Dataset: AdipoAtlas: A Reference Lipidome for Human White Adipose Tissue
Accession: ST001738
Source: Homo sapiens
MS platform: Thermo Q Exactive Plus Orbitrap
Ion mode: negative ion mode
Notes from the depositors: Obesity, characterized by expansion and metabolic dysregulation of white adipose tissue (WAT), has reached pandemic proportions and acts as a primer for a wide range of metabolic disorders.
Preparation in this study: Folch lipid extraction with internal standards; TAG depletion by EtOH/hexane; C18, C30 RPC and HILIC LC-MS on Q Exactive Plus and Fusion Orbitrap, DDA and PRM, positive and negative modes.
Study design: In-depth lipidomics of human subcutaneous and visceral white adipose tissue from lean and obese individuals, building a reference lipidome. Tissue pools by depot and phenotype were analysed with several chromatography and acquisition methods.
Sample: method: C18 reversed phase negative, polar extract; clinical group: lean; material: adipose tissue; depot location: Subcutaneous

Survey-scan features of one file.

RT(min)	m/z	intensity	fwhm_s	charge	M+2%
21.39	1120.799	3.9e4	13	-	-
21.44	160.976	1.7e5	4	-	-
21.45	134.865	1.1e6	4	-	-
21.45	849.661	6.6e4	16	1	33
21.45	1199.626	5.9e4	19	-	-
21.45	917.649	4.7e4	22	1	-
21.46	927.677	5.8e5	19	1	17
21.46	995.664	2.8e5	18	1	-
21.46	1063.652	1.5e5	21	1	22
21.46	1131.639	8.7e4	21	1	24
21.46	668.620	6.7e4	10	-	-
21.47	799.666	5.5e4	15	1	-
21.48	997.671	4.8e4	22	1	-
21.48	1200.629	3.6e4	21	-	-
21.48	1057.635	3.6e4	17	-	-
21.54	160.976	1.8e5	5	-	-
21.54	104.021	5.6e4	71	-	-
21.54	712.645	4.3e4	9	-	-
21.54	704.655	3.7e4	11	1	-
21.54	133.012	5.2e4	62	-	-
21.54	672.586	3.8e4	10	-	-
21.57	680.619	5.6e5	10	-	-
21.57	160.976	1.7e5	2	-	-
21.57	697.609	6.3e4	11	1	-
21.57	1061.774	4.9e4	24	-	-
21.58	970.755	9.4e4	14	1	23
21.58	682.626	6.2e4	10	-	-
21.61	681.622	2.5e5	11	-	-
21.61	671.594	6.0e4	10	-	-
21.61	160.976	1.7e5	4	-	-
21.65	670.591	1.2e5	11	-	-
21.74	160.976	1.7e5	5	-	-
21.75	652.624	4.6e4	11	1	-
21.77	678.640	9.9e5	8	1	10
21.77	184.007	2.3e5	370	1	-
21.77	668.611	1.8e5	9	1	31
21.77	160.976	1.8e5	5	-	-
21.77	695.629	7.4e4	9	1	-
21.77	692.655	6.1e4	9	1	-
21.78	243.946	5.0e4	164	-	-
